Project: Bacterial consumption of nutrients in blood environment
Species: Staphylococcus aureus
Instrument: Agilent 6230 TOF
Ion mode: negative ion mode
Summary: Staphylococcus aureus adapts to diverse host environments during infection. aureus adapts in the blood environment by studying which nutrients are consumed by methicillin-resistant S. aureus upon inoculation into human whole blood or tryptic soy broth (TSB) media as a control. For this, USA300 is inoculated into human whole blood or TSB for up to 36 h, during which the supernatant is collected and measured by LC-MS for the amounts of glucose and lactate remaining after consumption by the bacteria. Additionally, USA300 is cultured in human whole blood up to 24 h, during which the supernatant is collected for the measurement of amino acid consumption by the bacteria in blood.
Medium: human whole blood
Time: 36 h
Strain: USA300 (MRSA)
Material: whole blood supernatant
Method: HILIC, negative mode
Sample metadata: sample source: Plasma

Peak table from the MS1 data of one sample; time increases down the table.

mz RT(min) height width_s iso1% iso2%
257.057 4.76 2.2e4 4 - -
198.041 4.76 2.1e4 8 - -
220.958 4.76 1.8e4 4 - -
545.282 4.76 7.9e3 6 - -
172.947 4.76 6.7e3 7 - -
308.146 4.78 3.4e4 5 - -
813.469 4.78 2.9e4 23 64 21
262.055 4.78 2.9e4 7 - -
300.055 4.78 2.8e4 7 - -
295.051 4.78 2.7e4 5 - -
271.070 4.78 2.0e4 5 - -
305.077 4.78 1.9e4 5 - -
318.114 4.78 1.7e4 7 - -
279.071 4.78 1.7e4 9 - -
301.071 4.78 1.6e4 5 - -
309.067 4.78 1.5e4 5 - -
170.944 4.78 1.5e4 80 - -
187.107 4.78 1.3e4 6 - -
232.057 4.78 1.2e4 10 - -
677.542 4.78 1.1e4 10 49 -
99.971 4.78 1.0e4 60 - -
309.145 4.78 8.6e3 5 - -
130.061 4.78 8.4e3 8 - -
239.042 4.79 2.1e4 18 - -
250.123 4.79 8.6e3 7 - -
216.026 4.79 8.5e3 8 - -
219.006 4.79 6.5e3 9 - -
202.967 4.79 6.4e3 10 - -
241.080 4.79 6.2e3 11 - -
138.019 4.81 1.4e4 17 - -
188.971 4.81 9.6e3 8 - -
111.873 4.81 9.3e3 8 - -
177.063 4.81 9.0e3 11 - -
250.960 4.81 6.3e3 8 - -
151.050 4.83 2.2e4 18 - -
155.054 4.83 1.0e4 8 - -
374.905 4.83 9.4e3 44 - -
235.942 4.83 8.3e3 16 - -
493.016 4.84 1.2e4 23 - -
306.918 4.84 9.4e3 41 - -
400.912 4.84 8.7e3 11 - -
125.044 4.84 7.4e3 7 - -
442.893 4.86 1.1e4 104 - -
605.142 4.86 7.1e3 23 - -
331.023 4.88 2.2e4 14 - -
333.020 4.88 1.2e4 18 - -
510.880 4.88 1.2e4 106 - -
194.066 4.88 6.3e3 8 - -
181.976 4.89 1.2e4 12 - -
136.984 4.91 1.1e4 19 - -
1038.018 4.91 6.6e3 12 - -
578.868 4.94 1.5e4 105 - -
318.006 5.01 8.8e3 19 - -
549.079 5.03 1.3e4 21 32 30
250.964 5.03 6.3e3 11 - -
746.485 5.04 1.6e4 42 - -
497.329 5.04 7.4e3 15 - -
522.914 5.11 6.3e3 103 - -
316.012 5.13 1.9e4 16 - -
554.904 5.13 7.7e3 44 - -
589.900 5.16 1.7e4 95 - -
861.849 5.16 1.2e4 85 37 -
894.839 5.18 2.7e4 84 - -
962.827 5.18 2.3e4 82 - -
793.361 5.18 1.1e4 83 - -
1093.790 5.18 1.1e4 36 - -
1167.291 5.18 8.3e3 43 - -
745.482 5.19 2.8e4 41 - -
929.335 5.19 9.4e3 84 - -
759.369 5.19 9.2e3 85 - -
1065.914 5.19 7.0e3 42 - -
861.348 5.21 1.0e4 84 - -
623.408 5.21 7.0e3 29 - -
826.852 5.23 2.9e4 84 - -
1030.814 5.23 2.4e4 81 - -
1031.316 5.23 9.2e3 43 - -
923.821 5.23 8.7e3 47 - -
1087.471 5.23 6.3e3 9 - -
617.877 5.24 6.5e3 45 - -
1098.801 5.26 2.0e4 43 - -
725.373 5.26 9.5e3 45 - -
997.322 5.26 9.2e3 80 - -
1132.795 5.28 3.2e4 79 27 -
758.865 5.28 3.0e4 85 - -
622.890 5.28 2.7e4 86 12 -
1166.789 5.28 2.0e4 45 - -
725.874 5.28 1.6e4 90 - -
963.329 5.28 8.9e3 82 - -
658.890 5.28 7.1e3 48 - -
1099.303 5.31 8.6e3 44 - -
250.964 5.31 7.3e3 95 - -
453.925 5.33 1.2e4 99 - -
1133.294 5.33 8.2e3 40 - -
1021.653 5.34 1.1e4 16 - -
1065.307 5.34 8.7e3 47 - -
590.901 5.34 7.8e3 92 - -
895.342 5.38 9.7e3 80 - -
317.950 5.38 8.8e3 103 - -
1087.479 5.39 7.0e3 11 - -
1038.017 5.43 6.6e3 11 - -
1019.489 5.44 7.5e3 24 - -
204.969 5.46 1.2e4 107 - -
908.297 5.48 1.0e4 14 41 -
568.361 5.49 1.9e4 14 33 -
636.348 5.49 1.6e4 15 38 -
1112.258 5.49 7.8e3 14 - -
704.335 5.51 1.4e4 14 38 -
772.323 5.51 1.3e4 14 38 -
1044.271 5.51 8.6e3 14 50 -
1180.245 5.51 7.9e3 14 53 -
86.986 5.53 1.1e4 90 - -
976.284 5.53 8.1e3 16 49 -
240.086 5.53 7.5e3 55 - -
132.922 5.54 1.2e4 69 - -
840.309 5.54 1.0e4 14 - -
1037.998 5.54 7.5e3 28 - -
566.345 5.56 9.3e3 16 - -
515.388 5.56 6.6e3 73 - -
634.332 5.59 8.0e3 15 48 -
702.320 5.61 6.9e3 14 - -
340.235 5.63 7.3e3 40 - -
649.512 5.64 1.9e4 126 - -
218.937 5.64 1.5e4 37 - -
564.330 5.68 8.2e3 16 46 -
160.954 5.68 7.2e3 26 - -
632.319 5.68 6.5e3 14 39 -
136.984 5.69 1.2e4 71 - -
1085.231 5.69 7.1e3 18 - -
220.952 5.69 7.0e3 14 - -
212.964 5.71 2.1e4 18 - -
210.967 5.71 1.7e4 16 - -
206.958 5.71 8.5e3 26 - -
279.070 5.71 7.1e3 35 - -
177.062 5.71 6.4e3 25 - -
744.291 5.73 3.1e4 14 32 -
129.974 5.73 2.9e4 63 - -
812.278 5.73 2.6e4 17 44 -
146.972 5.73 2.1e4 37 - -
1016.239 5.73 2.0e4 17 38 -
1152.214 5.73 2.0e4 16 38 -
215.020 5.73 1.1e4 38 - -
1176.498 5.73 7.3e3 20 - -
972.537 5.73 6.5e3 20 - -
948.253 5.74 2.1e4 16 40 -
1084.228 5.74 1.9e4 16 - -
1142.503 5.74 7.5e3 19 40 -
1040.523 5.74 7.4e3 17 - -
1006.530 5.74 7.3e3 19 - -
211.081 5.74 6.3e3 36 - -
880.266 5.76 2.2e4 17 37 -
461.334 5.76 1.2e4 52 - -
182.986 5.76 7.1e3 36 - -
404.266 5.76 6.4e3 54 - -
186.972 5.76 6.2e3 26 - -
1074.518 5.78 8.6e3 20 42 -
1108.512 5.78 7.5e3 19 78 -
339.231 5.79 2.2e4 43 - -
198.015 5.88 7.6e3 10 - -
745.867 5.89 7.1e3 43 - -
1021.644 5.91 1.0e4 16 - -
1038.015 5.91 8.0e3 5 - -
740.492 5.94 1.0e4 17 53 -
881.842 5.96 6.8e3 87 - -
1119.781 5.98 7.6e3 33 61 -
1187.783 5.98 6.3e3 37 - -
1025.802 5.99 1.0e4 92 - -
521.912 6.01 1.5e4 103 - -
997.823 6.01 9.8e3 83 - -
827.355 6.01 9.1e3 85 - -
1017.814 6.03 6.8e3 33 - -
657.387 6.04 8.6e3 84 - -
949.828 6.04 6.3e3 37 - -
657.887 6.06 1.6e4 94 - -
719.857 6.06 9.2e3 40 - -
847.847 6.06 7.4e3 38 - -
623.417 6.06 6.4e3 51 - -
889.826 6.08 9.4e3 93 54 -
685.864 6.09 8.4e3 93 - -
1153.790 6.09 6.4e3 47 - -
691.381 6.11 8.7e3 84 - -
1127.782 6.11 8.1e3 37 - -
1065.916 6.11 7.9e3 33 - -
1051.808 6.11 7.2e3 84 57 -
1085.802 6.11 6.7e3 35 - -
793.862 6.13 1.3e4 91 - -
855.832 6.13 9.8e3 43 - -
1059.794 6.13 9.3e3 41 - -
787.845 6.13 9.3e3 45 - -
105.959 6.13 6.7e3 55 - -
957.814 6.14 9.4e3 88 - -
385.937 6.16 1.4e4 111 - -
915.834 6.16 7.6e3 37 - -
983.822 6.16 7.4e3 85 - -
991.806 6.18 9.3e3 39 - -
753.852 6.18 8.9e3 94 - -
813.854 6.18 7.7e3 85 - -
1195.770 6.18 7.6e3 42 71 -
779.859 6.18 6.9e3 79 - -
554.903 6.18 6.8e3 46 - -
617.877 6.19 6.8e3 41 - -
